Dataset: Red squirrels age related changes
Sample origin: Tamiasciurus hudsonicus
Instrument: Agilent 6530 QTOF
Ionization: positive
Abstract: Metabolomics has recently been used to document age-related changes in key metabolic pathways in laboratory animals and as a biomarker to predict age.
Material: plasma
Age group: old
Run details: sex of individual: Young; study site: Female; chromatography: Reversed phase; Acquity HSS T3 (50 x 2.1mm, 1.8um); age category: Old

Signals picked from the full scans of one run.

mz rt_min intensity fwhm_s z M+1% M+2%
361.165 8.67 2.5e3 5 1 29 -
367.131 8.67 2.5e3 4 - - -
234.079 8.68 1.0e4 9 - - -
741.244 8.68 3.2e3 7 1 74 28
183.068 8.69 5.1e3 8 - - -
427.091 8.70 8.9e3 8 1 26 -
203.079 8.70 5.6e3 9 - - -
212.086 8.70 5.0e3 10 - - -
773.232 8.70 5.0e3 8 1 45 43
181.085 8.72 2.8e3 6 - - -
213.110 8.73 2.6e3 8 1 20 -
247.154 8.74 4.4e3 4 1 15 -
225.110 8.74 4.1e3 4 - - -
574.204 8.75 2.8e3 5 1 40 16
228.064 8.76 1.2e4 5 - - -
206.081 8.77 9.6e3 5 - - -
131.050 8.77 9.1e3 5 1 14 -
223.095 8.77 7.5e3 5 - - -
201.111 8.77 3.5e3 5 - - -
432.282 8.87 8.3e3 4 1 26 -
415.254 8.87 6.4e3 4 1 25 -
184.996 8.89 2.6e3 10 - - -
241.106 8.92 3.9e3 7 - - -
235.088 9.07 6.6e3 5 2 28 -
349.166 9.07 4.1e3 4 - - -
719.304 9.07 1.1e4 4 1 48 12
241.158 9.07 8.7e3 4 1 21 -
183.101 9.07 3.2e3 6 - - -
143.107 9.07 3.1e3 6 - - -
205.569 9.07 2.9e3 6 - - -
345.171 9.07 2.8e3 6 1 28 -
183.573 9.07 2.5e3 5 - - -
184.993 9.12 2.7e3 3 - - -
192.066 9.17 6.1e3 6 1 19 -
211.095 9.37 2.7e3 5 - - -
139.965 9.50 2.5e3 132 - - -
310.130 9.56 2.8e3 5 1 31 -
181.085 9.57 2.6e3 11 1 22 -
476.308 9.57 8.2e3 4 1 29 -
459.280 9.58 7.4e3 5 1 23 -
